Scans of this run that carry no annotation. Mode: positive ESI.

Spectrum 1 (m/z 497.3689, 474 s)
{"ms2": [[225.260, 245], [253.134, 302], [327.211, 236], [355.257, 236], [381.275, 999], [382.279, 735], [396.296, 245], [423.292, 452], [439.316, 763], [440.326, 462], [494.413, 339], [495.338, 330], [495.380, 349], [495.414, 433]]}

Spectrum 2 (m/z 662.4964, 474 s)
{"ms2": [[145.123, 94], [161.117, 45], [217.177, 77], [289.245, 80], [334.703, 49], [419.311, 44], [641.495, 52], [642.514, 44], [643.521, 45], [658.543, 52], [659.427, 49], [659.529, 49], [659.559, 62], [662.491, 999]]}

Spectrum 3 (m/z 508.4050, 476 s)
{"ms2": [[107.087, 166], [137.097, 104], [159.103, 149], [166.096, 112], [241.130, 104], [258.809, 108], [283.171, 174], [311.291, 203], [381.312, 141], [427.337, 999], [428.334, 386], [429.350, 133], [505.344, 211], [506.358, 124]]}

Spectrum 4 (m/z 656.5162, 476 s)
{"ms2": [[115.079, 221], [133.085, 905], [169.210, 295], [233.067, 252], [267.180, 252], [269.168, 242], [269.285, 274], [482.849, 252], [522.123, 274], [574.901, 379], [617.161, 252], [639.502, 999], [640.510, 547], [654.862, 231]]}

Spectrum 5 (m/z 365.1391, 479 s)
{"ms2": [[105.069, 48], [149.022, 136], [151.092, 48], [171.005, 48], [202.168, 57], [209.116, 50], [215.181, 33], [223.170, 50], [234.006, 55], [244.102, 41], [284.251, 53], [363.285, 36], [363.320, 50], [365.136, 999]]}

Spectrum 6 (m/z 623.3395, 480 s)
{"ms2": [[115.075, 39], [118.076, 42], [135.042, 42], [161.097, 229], [182.085, 41], [269.122, 44], [296.199, 67], [318.219, 38], [384.308, 38], [401.178, 42], [419.315, 44], [427.342, 62], [621.385, 51], [623.334, 999]]}

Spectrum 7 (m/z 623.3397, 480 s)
{"ms2": [[135.044, 44], [141.095, 19], [161.097, 76], [162.100, 28], [205.098, 16], [205.147, 17], [283.264, 19], [287.218, 18], [297.193, 17], [299.170, 17], [377.224, 19], [465.349, 33], [621.471, 25], [623.334, 999]]}

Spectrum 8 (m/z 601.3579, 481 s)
{"ms2": [[103.056, 61], [131.050, 80], [135.045, 999], [136.049, 61], [143.081, 55], [161.059, 90], [161.096, 343], [225.046, 53], [269.120, 147], [270.122, 98], [295.171, 163], [317.216, 55], [439.380, 51], [591.359, 53]]}

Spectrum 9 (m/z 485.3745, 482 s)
{"ms2": [[115.111, 850], [153.091, 343], [173.150, 999], [174.139, 388], [175.130, 328], [206.137, 432], [214.151, 611], [384.343, 403], [405.360, 567], [406.362, 373], [431.328, 328], [455.651, 358], [482.352, 715], [483.300, 462]]}

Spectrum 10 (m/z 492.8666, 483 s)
{"ms2": [[115.111, 287], [117.091, 177], [173.153, 586], [214.158, 308], [272.195, 236], [301.217, 202], [481.869, 388], [482.371, 444], [482.873, 382], [484.347, 999], [484.849, 700], [490.385, 281], [490.888, 330], [492.861, 981]]}

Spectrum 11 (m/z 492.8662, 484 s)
{"ms2": [[115.111, 248], [173.153, 548], [214.153, 180], [231.195, 153], [243.177, 363], [272.201, 130], [481.870, 540], [482.372, 344], [484.348, 799], [484.848, 434], [485.348, 155], [490.387, 208], [490.887, 211], [492.862, 999]]}

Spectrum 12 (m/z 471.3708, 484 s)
{"ms2": [[99.110, 91], [105.072, 95], [115.077, 162], [115.110, 95], [117.093, 144], [122.065, 106], [172.119, 109], [173.153, 116], [175.134, 179], [204.157, 81], [233.172, 169], [349.245, 148], [425.340, 91], [471.365, 999]]}

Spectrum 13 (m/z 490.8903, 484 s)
{"ms2": [[101.094, 138], [115.111, 403], [117.092, 206], [173.153, 999], [175.135, 164], [185.134, 314], [214.155, 312], [231.195, 490], [233.175, 169], [234.177, 108], [243.176, 164], [289.232, 155], [347.274, 185], [465.340, 152]]}

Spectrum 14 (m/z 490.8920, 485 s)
{"ms2": [[115.112, 266], [117.091, 233], [173.153, 596], [214.154, 310], [231.195, 226], [269.723, 279], [272.196, 171], [301.217, 206], [481.872, 948], [482.369, 354], [482.873, 297], [484.349, 999], [484.847, 259], [485.354, 190]]}

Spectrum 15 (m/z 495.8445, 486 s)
{"ms2": [[115.110, 239], [117.090, 245], [173.153, 377], [214.156, 266], [243.180, 311], [272.199, 311], [301.222, 287], [484.346, 605], [484.849, 415], [485.354, 259], [492.859, 744], [493.360, 999], [493.864, 335], [495.840, 930]]}

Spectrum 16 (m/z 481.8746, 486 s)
{"ms2": [[115.112, 528], [117.091, 585], [173.153, 902], [175.131, 289], [214.154, 386], [233.177, 403], [243.178, 278], [269.720, 443], [291.220, 352], [298.735, 318], [301.220, 346], [383.331, 341], [384.336, 363], [481.870, 999]]}

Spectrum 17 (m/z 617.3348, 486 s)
{"ms2": [[142.939, 88], [159.119, 67], [186.963, 75], [199.166, 65], [274.913, 57], [345.061, 67], [414.229, 60], [493.330, 80], [497.381, 101], [498.383, 114], [538.475, 207], [539.464, 93], [598.405, 65], [617.330, 999]]}

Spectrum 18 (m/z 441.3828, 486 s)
{"ms2": [[105.067, 699], [107.080, 600], [119.082, 874], [125.099, 699], [135.083, 724], [137.099, 550], [161.134, 999], [173.142, 600], [177.098, 600], [222.076, 575], [233.193, 600], [377.162, 600], [410.317, 600], [439.342, 924]]}

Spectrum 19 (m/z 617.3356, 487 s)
{"ms2": [[141.113, 48], [142.938, 71], [144.932, 26], [195.060, 33], [239.085, 29], [361.267, 35], [449.320, 25], [484.392, 26], [497.378, 58], [498.385, 40], [513.375, 30], [538.461, 108], [539.471, 30], [617.330, 999]]}

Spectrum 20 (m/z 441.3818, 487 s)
{"ms2": [[95.090, 771], [105.069, 856], [119.085, 656], [121.102, 999], [125.095, 799], [135.082, 628], [135.114, 742], [198.224, 600], [203.142, 656], [269.227, 628], [278.040, 685], [425.378, 656], [439.297, 600], [439.430, 600]]}

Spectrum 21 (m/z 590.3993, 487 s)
{"ms2": [[120.089, 80], [131.091, 89], [171.135, 71], [423.302, 103], [493.411, 659], [494.411, 257], [510.434, 999], [511.438, 319], [512.441, 74], [515.396, 210], [548.847, 77], [549.336, 74], [587.383, 98], [588.351, 80]]}

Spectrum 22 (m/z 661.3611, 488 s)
{"ms2": [[150.068, 261], [151.037, 282], [239.087, 369], [265.107, 402], [273.178, 348], [283.113, 435], [317.269, 282], [405.296, 326], [453.350, 304], [467.362, 282], [541.412, 999], [542.414, 478], [616.449, 380], [629.492, 326]]}

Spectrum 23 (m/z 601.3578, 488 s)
{"ms2": [[133.066, 66], [135.044, 165], [161.059, 109], [161.095, 124], [189.055, 999], [190.057, 186], [191.058, 36], [281.157, 44], [321.149, 170], [322.150, 41], [471.216, 583], [472.221, 239], [473.226, 71], [601.360, 39]]}

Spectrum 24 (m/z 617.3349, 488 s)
{"ms2": [[131.164, 53], [141.111, 82], [142.939, 55], [151.034, 60], [201.126, 51], [281.109, 58], [449.400, 58], [497.381, 105], [498.386, 64], [513.365, 60], [537.442, 64], [538.470, 74], [615.450, 76], [617.329, 999]]}

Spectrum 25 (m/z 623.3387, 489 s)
{"ms2": [[141.114, 46], [295.697, 50], [310.948, 45], [315.233, 46], [371.253, 45], [381.286, 46], [428.751, 52], [467.375, 56], [471.230, 46], [564.901, 48], [574.874, 64], [576.409, 48], [591.422, 45], [623.333, 999]]}

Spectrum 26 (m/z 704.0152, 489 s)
{"ms2": [[124.080, 115], [133.081, 148], [142.088, 90], [155.107, 112], [177.113, 159], [201.107, 105], [312.292, 90], [365.140, 141], [451.265, 90], [617.319, 112], [695.502, 126], [700.536, 159], [702.433, 90], [704.012, 999]]}

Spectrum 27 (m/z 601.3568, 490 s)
{"ms2": [[135.043, 640], [161.057, 121], [161.095, 139], [189.054, 467], [215.106, 433], [216.114, 108], [256.111, 272], [257.119, 121], [295.096, 707], [296.102, 108], [471.218, 999], [472.216, 395], [550.398, 99], [552.886, 88]]}

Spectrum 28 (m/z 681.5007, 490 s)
{"ms2": [[133.086, 136], [337.112, 104], [559.411, 235], [582.478, 84], [598.483, 131], [599.489, 74], [603.447, 263], [604.457, 114], [605.449, 92], [650.084, 82], [678.341, 114], [679.331, 104], [679.451, 129], [681.493, 999]]}

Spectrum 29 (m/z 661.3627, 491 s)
{"ms2": [[133.085, 58], [142.938, 54], [177.113, 30], [265.106, 25], [287.149, 26], [399.817, 37], [541.405, 158], [542.415, 82], [557.396, 36], [581.409, 59], [582.494, 29], [650.965, 83], [659.480, 93], [661.355, 999]]}

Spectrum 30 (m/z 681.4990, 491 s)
{"ms2": [[102.067, 169], [177.112, 140], [337.113, 152], [365.129, 149], [559.421, 598], [598.488, 598], [599.490, 272], [603.444, 999], [604.451, 555], [605.447, 137], [678.337, 232], [679.330, 183], [679.448, 103], [681.490, 716]]}

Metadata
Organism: Homo sapiens
Mass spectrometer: maXis
This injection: material: skin swab
Dataset: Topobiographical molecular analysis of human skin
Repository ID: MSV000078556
